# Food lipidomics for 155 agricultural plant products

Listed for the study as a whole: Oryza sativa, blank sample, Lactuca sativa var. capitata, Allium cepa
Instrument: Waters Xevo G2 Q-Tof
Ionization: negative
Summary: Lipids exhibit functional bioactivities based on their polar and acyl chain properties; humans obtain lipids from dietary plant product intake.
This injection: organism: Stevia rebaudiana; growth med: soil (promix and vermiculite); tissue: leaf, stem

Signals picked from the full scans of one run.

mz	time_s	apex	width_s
139.009	621	1.9e2	1
151.048	622	2.0e2	3
195.809	622	2.0e2	3
134.892	622	1.6e2	2
697.476	622	5.0e2	2
187.938	622	3.9e2	1
756.451	622	3.4e2	5
758.469	622	1.8e2	1
691.444	622	3.0e2	5
320.718	622	2.7e2	2
734.463	623	1.8e2	4
322.716	623	2.7e2	3
226.899	623	2.5e2	1
769.425	623	1.5e2	2
672.480	623	5.3e2	2
696.468	623	4.2e2	3
669.446	624	6.5e2	5
1492.052	624	4.4e2	1
197.809	624	3.3e2	3
729.419	624	1.8e2	3
691.444	624	3.0e2	5
159.979	625	2.2e2	2
672.471	626	7.3e2	10
485.282	626	3.3e2	1
158.975	626	6.5e2	9
697.484	627	4.8e2	3
169.875	627	2.1e2	1
756.452	627	2.1e2	2
162.886	627	1.8e2	2
197.804	627	4.2e2	2
134.036	627	2.7e2	4
219.843	627	2.4e2	1
693.455	628	6.8e2	2
673.476	628	2.8e2	5
187.941	628	2.7e2	2
124.049	628	1.6e2	1
101.932	628	1.8e2	2
146.961	629	1.5e2	2
144.883	629	2.0e2	3
195.812	630	2.4e2	3
757.457	630	1.5e2	3
320.713	630	3.6e2	2
670.455	630	2.7e2	5
691.443	631	3.8e2	2
769.437	631	1.5e2	3
320.720	631	2.2e2	2
669.448	631	6.8e2	4
106.042	631	2.1e2	2
792.415	632	1.9e2	2
938.539	632	2.2e2	2
139.009	632	1.7e2	3
729.423	632	2.8e2	2
696.472	633	6.5e2	6
197.810	633	2.6e2	3
673.484	633	4.3e2	2
756.448	633	3.2e2	2
322.713	633	2.6e2	2
127.052	633	2.4e2	1
139.051	634	1.8e2	3
106.038	634	3.7e2	2
691.438	634	2.6e2	2
764.464	634	2.8e2	2
939.532	634	2.3e2	2
197.813	634	1.6e2	2
144.882	635	3.0e2	2
187.941	635	2.6e2	3
169.879	635	1.6e2	2
870.621	635	2.4e2	3
142.884	635	2.9e2	8
698.484	635	2.2e2	2
938.531	636	2.3e2	2
286.752	636	1.9e2	2
100.933	636	7.2e2	9
324.714	636	1.6e2	1
146.963	636	2.9e2	4
204.935	636	1.6e2	2
696.473	637	5.6e2	5
673.484	637	5.3e2	1
123.054	637	2.6e2	1
754.435	637	2.2e2	5
101.932	637	1.7e2	2
669.458	637	6.5e2	3
322.712	637	3.2e2	1
112.998	637	2.1e2	4
670.455	638	6.4e2	2
951.523	638	1.8e2	2
195.816	638	2.4e2	2
137.011	638	1.6e2	2
937.532	638	3.3e2	4
320.721	639	2.4e2	2
698.494	639	1.7e2	2
937.549	639	2.9e2	1
756.459	639	2.7e2	3
123.057	639	2.1e2	2
694.456	640	5.0e2	2
148.053	640	2.2e2	1
673.478	640	4.0e2	3
699.504	641	2.0e2	2
157.929	641	1.6e2	2
691.436	641	6.4e2	1
670.468	641	3.6e2	2
938.526	641	2.6e2	2
137.031	641	1.8e2	3
756.448	641	5.9e2	1
130.040	641	1.8e2	2
106.040	642	2.2e2	4
134.036	642	1.6e2	5
150.068	642	3.5e2	1
144.882	643	4.2e2	1
771.448	643	2.3e2	1
769.429	643	3.8e2	2
670.446	643	1.8e2	1
148.052	643	2.1e2	3
100.932	644	6.8e2	5
697.474	644	5.9e2	2
485.284	644	3.7e2	1
197.804	644	1.9e2	4
123.056	644	2.6e2	3
696.467	645	5.3e2	3
670.459	645	3.3e2	4
127.050	645	3.2e2	2
136.047	645	2.1e2	4
226.900	645	1.9e2	2
107.024	645	3.8e2	1
124.050	645	2.4e2	2
219.852	645	1.6e2	2
106.037	646	3.9e2	2
187.938	646	3.8e2	2
951.512	646	2.7e2	3
157.931	646	2.4e2	2
729.420	646	1.9e2	2
791.423	646	1.6e2	3
158.973	647	5.7e2	2
753.445	647	1.9e2	3
694.457	648	4.3e2	4
673.485	648	3.0e2	1
938.549	648	2.9e2	3
691.438	650	4.0e2	2
734.453	650	1.6e2	2
157.931	650	2.4e2	2
201.957	650	2.1e2	2
729.427	650	1.8e2	3
107.025	650	1.6e2	4
146.964	651	2.8e2	4
134.036	651	1.9e2	3
150.065	651	2.3e2	2
320.713	651	2.1e2	3
123.056	651	2.0e2	3
937.534	651	3.7e2	1
694.445	651	3.1e2	3
142.882	651	2.3e2	1
669.451	652	5.2e2	6
673.478	652	2.1e2	3
938.529	652	1.7e2	4
124.049	652	1.7e2	2
322.715	652	3.2e2	4
180.838	653	6.6e2	6
146.879	653	2.2e2	1
951.512	653	2.0e2	2
758.483	653	1.7e2	3
697.475	654	3.9e2	2
187.943	654	3.4e2	1
777.484	654	1.8e2	1
195.813	654	2.3e2	1
669.460	654	7.3e2	3
158.975	654	6.4e2	3
219.844	654	1.7e2	2
320.716	655	4.0e2	2
106.039	655	3.4e2	1
699.510	655	4.0e2	1
670.451	655	2.6e2	1
729.425	655	2.5e2	1
694.448	655	3.5e2	2
698.488	655	1.5e2	2
123.054	656	2.7e2	3
322.717	656	3.1e2	3
320.707	657	1.5e2	3
130.039	657	4.2e2	2
180.841	657	4.7e2	1
428.635	657	2.6e2	3
781.485	657	1.6e2	4
142.881	658	4.4e2	3
699.500	658	3.3e2	2
937.542	658	2.2e2	2
694.461	658	4.5e2	2
180.838	658	7.4e2	2
197.808	658	1.8e2	4
124.056	659	3.4e2	1
137.006	659	1.6e2	3
951.518	659	2.2e2	1
195.809	659	1.9e2	2
146.968	659	2.0e2	1
322.708	660	1.6e2	2
112.996	660	1.6e2	1
673.486	660	3.1e2	4
691.434	660	3.0e2	5
485.289	660	2.6e2	2
672.471	660	7.4e2	10
697.487	661	3.7e2	5
187.941	661	1.8e2	3
324.714	661	2.2e2	4
754.433	661	1.6e2	1
112.999	661	1.6e2	2
694.442	662	6.5e2	2
137.032	663	1.9e2	2
756.458	663	1.8e2	1
694.461	663	5.0e2	4
697.474	663	3.8e2	4
187.947	663	2.7e2	2
195.810	663	1.9e2	2
134.032	664	3.0e2	2
670.463	664	2.5e2	2
146.965	664	2.3e2	2
938.550	664	2.4e2	4
699.502	665	2.1e2	3
669.463	665	6.5e2	3
734.466	665	2.8e2	3
106.043	666	3.1e2	2
148.051	666	2.4e2	2
137.010	666	2.7e2	2
182.838	666	1.5e2	2
322.710	666	2.5e2	3
142.881	666	2.2e2	2
673.475	666	2.6e2	5
691.439	666	2.0e2	2
692.426	667	1.7e2	3
158.974	667	6.8e2	5
197.803	667	2.8e2	2
698.488	667	3.7e2	5
694.453	668	4.6e2	3
691.431	668	1.8e2	2
697.487	668	3.9e2	4
739.456	668	1.5e2	4
134.035	669	2.5e2	1
758.465	669	1.5e2	2
696.464	669	5.1e2	1
670.454	669	2.6e2	2
699.493	669	2.2e2	2
769.421	669	1.6e2	3
122.030	669	3.6e2	2
127.051	669	3.4e2	2
697.477	670	3.7e2	2
182.839	670	2.1e2	2
937.540	670	2.3e2	2
124.049	670	2.6e2	2
142.885	670	2.0e2	4
144.881	671	3.8e2	11
123.056	671	2.7e2	6
791.435	671	2.2e2	2
231.928	671	6.8e2	2
106.039	672	5.3e2	1
134.034	672	1.8e2	6
158.977	672	4.9e2	2
698.479	672	1.8e2	3
694.464	673	4.0e2	3
127.045	673	2.0e2	2
696.467	673	5.0e2	1
101.937	673	1.5e2	2
669.443	673	5.3e2	5
322.717	673	3.1e2	3
485.279	673	2.1e2	2
754.426	673	1.5e2	2
142.882	673	2.3e2	3
697.470	674	4.8e2	2
320.717	674	2.6e2	2
197.810	674	2.2e2	4
157.936	674	1.7e2	3
756.452	674	4.2e2	2
195.812	674	1.9e2	2
158.976	675	6.2e2	1
180.843	675	5.8e2	3
698.489	675	2.1e2	3
696.464	675	6.9e2	1
694.453	676	3.3e2	5
691.435	676	2.8e2	3
182.837	676	2.8e2	2
144.884	676	2.4e2	2
870.630	676	1.6e2	5
150.065	676	1.7e2	3
137.011	677	3.1e2	2
123.055	677	2.7e2	1
158.974	678	4.7e2	4
670.459	678	3.0e2	5
101.935	678	1.8e2	2
324.715	678	1.8e2	1
219.846	678	1.8e2	4
937.551	678	1.5e2	2
430.625	679	1.6e2	3
694.443	679	3.4e2	3
148.047	679	1.8e2	2
106.043	679	2.0e2	2
157.934	679	2.2e2	2
106.038	679	2.0e2	3
669.453	680	7.2e2	3
158.977	680	6.3e2	2
769.438	680	1.5e2	2
691.437	680	4.3e2	1
694.461	680	5.3e2	2
791.424	680	2.3e2	1
138.021	680	1.7e2	1
734.460	681	4.5e2	1
151.043	681	1.5e2	2
320.718	681	4.6e2	2
322.713	681	3.0e2	2
157.930	681	1.6e2	1
106.037	681	2.8e2	2
739.457	681	2.4e2	3
698.494	681	1.9e2	4
672.464	682	7.4e2	4
142.882	682	2.8e2	2
110.043	682	1.8e2	1
694.455	682	4.8e2	2
148.050	682	2.2e2	2
139.007	682	1.5e2	2
231.934	683	2.0e2	1
937.541	683	1.7e2	1
197.806	683	1.7e2	2
322.709	683	2.6e2	2
793.436	683	1.6e2	2
320.712	684	2.2e2	3
791.414	684	2.2e2	2
698.480	684	1.8e2	4
758.456	684	1.5e2	3
696.471	684	6.8e2	7
699.507	685	2.7e2	2
754.438	685	2.4e2	2
672.471	685	6.6e2	4
691.431	685	2.5e2	4
318.716	686	1.8e2	1
157.929	686	2.7e2	1
758.470	686	2.8e2	3
231.932	686	1.6e2	3
320.718	687	2.9e2	5
106.041	687	2.1e2	2
134.034	687	1.5e2	2
322.717	687	3.4e2	2
124.052	687	2.8e2	2
937.534	687	2.1e2	3
780.453	687	2.1e2	2
197.811	687	2.0e2	1
758.453	688	2.0e2	2
694.452	688	4.0e2	2
673.481	688	4.7e2	1
694.462	689	4.3e2	4
127.047	689	2.6e2	2
136.052	689	2.0e2	3
158.976	690	7.1e2	3
142.883	690	3.6e2	7
187.944	690	2.8e2	1
670.456	690	2.7e2	2
729.419	690	1.8e2	2
146.965	690	1.7e2	2
148.057	690	3.7e2	2
322.714	690	3.1e2	3
870.612	690	2.5e2	3
691.435	691	5.8e2	1
144.884	691	3.0e2	1
953.517	691	1.7e2	3
756.452	691	4.2e2	3
699.495	691	2.9e2	3
153.062	691	2.2e2	2
123.056	691	2.8e2	2
137.025	691	1.7e2	2
157.930	691	1.6e2	1
791.407	691	1.6e2	2
231.933	692	1.9e2	2
694.441	692	4.1e2	1
144.878	692	3.7e2	2
937.541	692	2.1e2	3
322.719	694	2.8e2	4
485.281	694	2.7e2	2
673.482	694	2.0e2	2
696.477	694	6.8e2	4
144.884	694	2.1e2	1
187.941	694	4.2e2	1
698.492	694	1.8e2	1
670.448	695	4.5e2	1
124.052	695	2.0e2	5
139.007	695	2.2e2	1
791.433	695	1.7e2	2
101.938	695	2.2e2	2
813.398	695	1.6e2	1
134.035	695	1.5e2	1
197.806	696	1.9e2	1
182.837	696	1.8e2	4
322.714	697	2.4e2	2
127.053	697	1.9e2	5
734.446	697	1.7e2	2
758.472	697	1.6e2	1
137.032	697	1.5e2	4
101.930	697	1.6e2	2
320.719	697	1.6e2	2
109.038	698	5.8e2	4
756.444	698	2.6e2	3
938.528	699	2.0e2	2
771.463	699	1.6e2	2
322.713	699	2.7e2	2
100.934	699	7.4e2	8
754.424	700	2.1e2	3
136.046	700	1.6e2	4
